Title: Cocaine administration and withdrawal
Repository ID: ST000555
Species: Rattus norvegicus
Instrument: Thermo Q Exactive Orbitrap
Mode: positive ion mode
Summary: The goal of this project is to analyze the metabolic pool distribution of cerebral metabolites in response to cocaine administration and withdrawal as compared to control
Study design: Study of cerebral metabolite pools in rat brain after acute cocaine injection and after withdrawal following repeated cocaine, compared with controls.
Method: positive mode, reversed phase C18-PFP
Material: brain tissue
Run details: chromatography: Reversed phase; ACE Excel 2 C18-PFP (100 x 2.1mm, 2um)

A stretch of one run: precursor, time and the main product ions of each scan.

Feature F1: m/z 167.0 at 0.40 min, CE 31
(121.1 | 100)
(149.1 | 85)
(139.2 | 48)
(120.1 | 44)
(138.1 | 29)
(148.0 | 22)
(123.1 | 18)
(107.2 | 14)
(125.1 | 14)
(105.2 | 13)
(150.0 | 10)
(109.1 | 7)
(136.2 | 6)
(140.2 | 6)

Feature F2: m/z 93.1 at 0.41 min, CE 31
(75.2 | 100)
(57.1 | 9)

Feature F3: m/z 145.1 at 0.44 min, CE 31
(85.1 | 100)
(127.1 | 52)
(86.1 | 6)
(103.2 | 5)
(99.1 | 5)

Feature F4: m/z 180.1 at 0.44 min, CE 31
(163.0 | 100)
(134.1 | 67)
(133.1 | 46)
(162.1 | 36)
(135.1 | 20)
(152.1 | 17)
(138.2 | 15)
(161.2 | 10)
(151.1 | 7)
(132.2 | 4)
(145.0 | 4)
(164.4 | 3)
(137.1 | 3)
(153.1 | 3)

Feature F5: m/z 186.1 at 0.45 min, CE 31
(170.0 | 100)
(169.1 | 57)
(167.1 | 55)
(110.1 | 48)
(168.3 | 41)
(157.1 | 16)
(120.1 | 16)
(139.1 | 15)
(143.1 | 14)
(104.1 | 11)
(123.2 | 11)
(95.1 | 9)
(140.1 | 9)
(151.0 | 8)

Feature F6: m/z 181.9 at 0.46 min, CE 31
(134.1 | 100)
(133.2 | 51)
(135.2 | 43)
(164.1 | 25)
(163.3 | 15)
(138.2 | 10)
(136.2 | 7)
(154.2 | 7)
(165.0 | 4)
(153.1 | 3)
(162.1 | 3)
(123.2 | 3)
(140.1 | 2)
(160.9 | 2)

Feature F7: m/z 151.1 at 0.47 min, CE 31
(107.1 | 100)
(123.1 | 66)
(109.1 | 62)
(133.1 | 56)
(132.0 | 26)
(93.2 | 10)
(89.1 | 8)
(91.0 | 7)
(105.2 | 6)
(124.2 | 6)
(134.1 | 5)
(122.2 | 4)
(95.1 | 4)
(104.1 | 3)

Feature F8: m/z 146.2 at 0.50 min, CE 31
(129.2 | 100)
(72.1 | 47)
(75.2 | 27)
(112.1 | 12)
(85.1 | 11)
(127.1 | 6)
(58.2 | 3)
(136.7 | 3)
(86.2 | 2)
(128.1 | 2)

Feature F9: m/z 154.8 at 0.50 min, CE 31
(136.0 | 100)
(137.1 | 69)
(109.1 | 39)
(126.0 | 16)
(110.1 | 13)
(127.1 | 12)
(108.1 | 10)
(93.2 | 9)
(95.1 | 7)
(96.2 | 6)
(112.1 | 6)
(111.2 | 5)
(138.1 | 5)
(145.5 | 5)

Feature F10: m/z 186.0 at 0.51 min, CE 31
(170.0 | 100)
(167.1 | 69)
(169.0 | 51)
(110.2 | 43)
(168.2 | 32)
(143.0 | 19)
(157.1 | 19)
(131.0 | 15)
(123.2 | 15)
(139.1 | 14)
(120.0 | 13)
(104.1 | 11)
(95.1 | 10)
(151.1 | 9)

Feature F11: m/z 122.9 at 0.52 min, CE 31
(105.1 | 100)
(81.1 | 91)
(95.1 | 58)
(79.1 | 29)
(57.2 | 21)
(114.7 | 18)
(104.4 | 11)
(67.1 | 10)
(100.3 | 6)
(93.4 | 6)
(123.2 | 5)
(113.1 | 5)
(106.2 | 5)
(81.8 | 4)

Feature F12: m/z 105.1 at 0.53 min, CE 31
(87.1 | 100)
